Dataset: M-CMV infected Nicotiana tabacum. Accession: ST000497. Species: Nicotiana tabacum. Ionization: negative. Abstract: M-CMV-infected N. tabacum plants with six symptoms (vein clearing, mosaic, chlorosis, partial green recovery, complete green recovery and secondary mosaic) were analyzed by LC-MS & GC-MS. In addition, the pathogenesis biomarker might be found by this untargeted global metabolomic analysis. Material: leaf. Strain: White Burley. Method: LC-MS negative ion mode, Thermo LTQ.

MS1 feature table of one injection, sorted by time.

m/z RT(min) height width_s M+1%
605.1 3.34 5.7e2 6 -
337.1 3.34 4.8e2 3 -
415.2 3.35 2.7e3 2 27
720.3 3.35 9.1e2 4 45
604.7 3.35 9.0e2 2 -
700.4 3.35 8.2e2 3 -
717.3 3.35 7.7e2 3 51
465.2 3.36 8.8e2 4 -
267.0 3.36 8.0e2 16 -
480.2 3.36 5.6e2 3 -
627.0 3.36 5.5e2 3 -
197.1 3.37 1.7e3 5 -
208.1 3.37 1.3e3 7 -
441.3 3.37 1.2e3 4 35
449.1 3.37 6.7e2 4 -
265.1 3.37 6.1e2 13 -
395.1 3.37 5.2e2 9 -
250.4 3.37 2.0e3 7 -
791.3 3.37 1.3e3 3 -
851.3 3.37 5.2e2 8 -
389.2 3.37 5.2e2 6 -
792.7 3.37 5.0e2 5 -
431.2 3.38 3.0e3 2 28
686.4 3.38 5.9e2 5 -
825.4 3.39 6.0e2 7 58
635.1 3.39 5.2e2 3 -
381.1 3.40 1.3e3 2 -
439.2 3.40 9.3e2 6 -
240.1 3.40 7.1e2 3 -
237.2 3.40 5.9e2 4 -
392.2 3.40 5.7e2 5 -
372.2 3.40 5.2e2 4 -
602.1 3.40 5.1e2 4 48
459.2 3.40 4.7e2 12 -
223.0 3.41 1.6e3 8 -
300.1 3.41 7.3e2 3 -
96.2 3.41 1.4e3 5 -
474.3 3.41 6.2e2 4 -
819.3 3.42 1.4e3 2 37
236.5 3.42 1.3e3 13 -
979.1 3.42 9.7e2 3 46
267.2 3.42 8.1e2 6 -
463.2 3.42 7.7e2 9 -
953.3 3.42 7.2e2 5 79
285.2 3.42 6.2e2 7 -
251.3 3.42 5.3e2 6 -
243.0 3.43 3.6e3 4 -
90.2 3.43 3.3e3 10 -
245.0 3.43 2.9e3 3 -
422.2 3.43 6.6e2 5 -
398.6 3.43 5.8e2 5 -
357.0 3.43 5.5e2 11 -
921.2 3.44 8.8e2 4 -
263.1 3.44 8.4e2 3 -
569.2 3.44 7.4e2 6 42
619.1 3.44 5.3e2 4 -
343.2 3.45 2.0e3 4 -
709.4 3.45 8.6e2 6 59
479.2 3.45 7.5e2 4 -
859.3 3.45 6.3e2 2 -
402.1 3.46 2.1e3 2 -
221.0 3.46 2.0e3 3 -
317.3 3.46 2.0e3 3 -
404.2 3.46 1.5e3 2 -
389.0 3.46 8.5e2 8 -
538.5 3.46 8.3e2 2 -
369.1 3.46 8.0e2 2 -
477.2 3.46 8.0e2 3 -
401.2 3.46 6.6e2 9 -
453.2 3.46 5.6e2 4 -
492.2 3.46 4.9e2 4 -
418.8 3.46 4.8e2 6 -
954.0 3.47 1.4e3 3 70
252.0 3.47 1.3e3 2 -
315.1 3.47 1.0e3 7 -
454.1 3.47 9.4e2 3 -
814.2 3.47 8.0e2 2 79
386.3 3.47 5.8e2 10 -
852.7 3.47 5.0e2 5 -
142.2 3.47 4.0e3 2 -
803.4 3.47 1.1e3 2 51
385.1 3.47 8.2e2 4 -
387.4 3.47 7.0e2 4 -
266.5 3.47 5.5e2 8 -
424.8 3.47 5.3e2 6 -
287.0 3.47 5.0e2 11 -
141.1 3.48 1.5e3 53 -
514.3 3.48 1.1e3 2 38
417.2 3.48 9.4e2 2 -
258.9 3.48 8.1e2 24 -
577.0 3.48 6.1e2 7 -
387.0 3.48 5.9e2 9 -
353.1 3.48 5.2e2 13 -
519.1 3.49 4.0e3 3 38
86.3 3.49 1.6e3 12 -
444.3 3.49 1.2e3 4 -
304.9 3.49 6.1e2 7 -
564.6 3.49 4.7e2 3 -
354.9 3.50 2.7e3 2 32
206.7 3.50 1.9e3 3 -
601.2 3.50 1.5e3 3 -
337.1 3.50 6.7e2 4 -
560.3 3.50 5.9e2 3 -
325.4 3.50 5.6e2 6 -
561.0 3.50 4.9e2 6 -
506.4 3.50 4.8e2 5 -
602.2 3.51 1.0e3 3 -
295.2 3.51 7.3e2 14 -
390.2 3.51 6.9e2 4 -
603.1 3.51 6.7e2 3 -
667.4 3.51 6.0e2 6 -
536.3 3.51 5.7e2 12 -
854.5 3.51 5.6e2 7 -
549.3 3.52 1.4e3 4 52
162.1 3.52 1.3e3 59 -
684.5 3.52 8.9e2 2 -
393.1 3.52 7.6e2 4 -
429.2 3.52 5.7e2 7 -
578.4 3.52 4.9e2 4 -
625.2 3.52 2.0e3 2 -
442.3 3.52 1.8e3 2 -
154.1 3.52 1.6e3 3 -
517.2 3.52 9.0e2 5 -
505.4 3.52 8.8e2 3 -
314.5 3.52 8.1e2 7 -
383.1 3.52 6.2e2 5 -
343.2 3.53 2.2e3 2 32
345.3 3.53 7.6e2 2 -
330.2 3.53 6.4e2 10 -
334.5 3.53 5.9e2 10 -
319.8 3.53 5.1e2 5 -
397.1 3.53 4.7e2 8 -
111.1 3.54 2.2e3 8 -
272.7 3.54 1.0e3 16 -
238.4 3.54 7.3e2 3 -
378.3 3.54 6.0e2 4 -
384.2 3.54 5.0e2 5 -
440.2 3.54 4.8e2 8 -
195.1 3.55 1.7e3 3 -
282.3 3.55 5.3e2 11 -
838.4 3.56 1.3e3 2 -
314.2 3.56 6.6e2 4 -
631.5 3.56 5.5e2 7 -
691.4 3.56 4.8e2 4 -
243.0 3.57 2.2e3 4 -
241.0 3.57 2.2e3 3 -
369.0 3.57 7.5e2 3 -
236.2 3.57 6.2e2 10 -
515.3 3.57 4.9e2 3 -
370.4 3.57 4.9e2 4 -
169.1 3.57 3.9e3 3 -
189.1 3.57 1.5e3 3 -
435.2 3.57 1.2e3 4 44
286.1 3.57 7.3e2 2 -
731.3 3.57 6.9e2 4 -
356.5 3.57 6.0e2 4 -
586.1 3.57 5.8e2 3 -
416.4 3.57 5.1e2 5 -
420.4 3.57 4.9e2 5 -
431.3 3.58 4.6e3 2 -
490.4 3.58 2.0e3 3 -
507.4 3.58 1.2e3 3 -
281.2 3.58 1.0e3 12 -
508.3 3.58 6.8e2 3 -
680.6 3.58 6.0e2 3 42
260.2 3.58 5.5e2 6 -
409.0 3.58 4.9e2 15 -
518.9 3.59 2.5e3 4 -
239.0 3.59 2.2e3 5 -
608.4 3.59 1.9e3 3 28
449.2 3.59 1.8e3 2 -
522.3 3.59 1.2e3 2 55
675.5 3.59 5.0e2 4 65
422.1 3.60 4.2e3 3 20
424.2 3.60 1.4e3 3 46
535.4 3.60 9.4e2 6 -
450.6 3.60 6.5e2 4 -
364.4 3.60 5.2e2 7 -
652.3 3.60 4.8e2 4 -
623.2 3.60 4.7e2 5 -
422.2 3.61 3.4e3 3 25
983.3 3.61 1.6e3 6 74
373.2 3.61 1.3e3 3 -
938.1 3.61 1.2e3 2 -
176.2 3.61 7.4e2 31 -
374.3 3.61 6.8e2 5 -
479.3 3.61 6.0e2 11 -
399.1 3.61 5.8e2 5 -
616.5 3.61 5.4e2 7 -
475.4 3.61 4.9e2 10 -
419.1 3.61 4.7e2 7 -
789.2 3.62 2.9e3 2 39
451.3 3.62 1.0e3 3 -
394.5 3.62 6.4e2 4 -
266.4 3.62 6.1e2 9 -
380.5 3.62 5.2e2 10 -
534.7 3.62 5.2e2 4 -
264.4 3.62 1.1e3 9 -
657.4 3.62 5.9e2 6 -
566.4 3.62 5.3e2 2 -
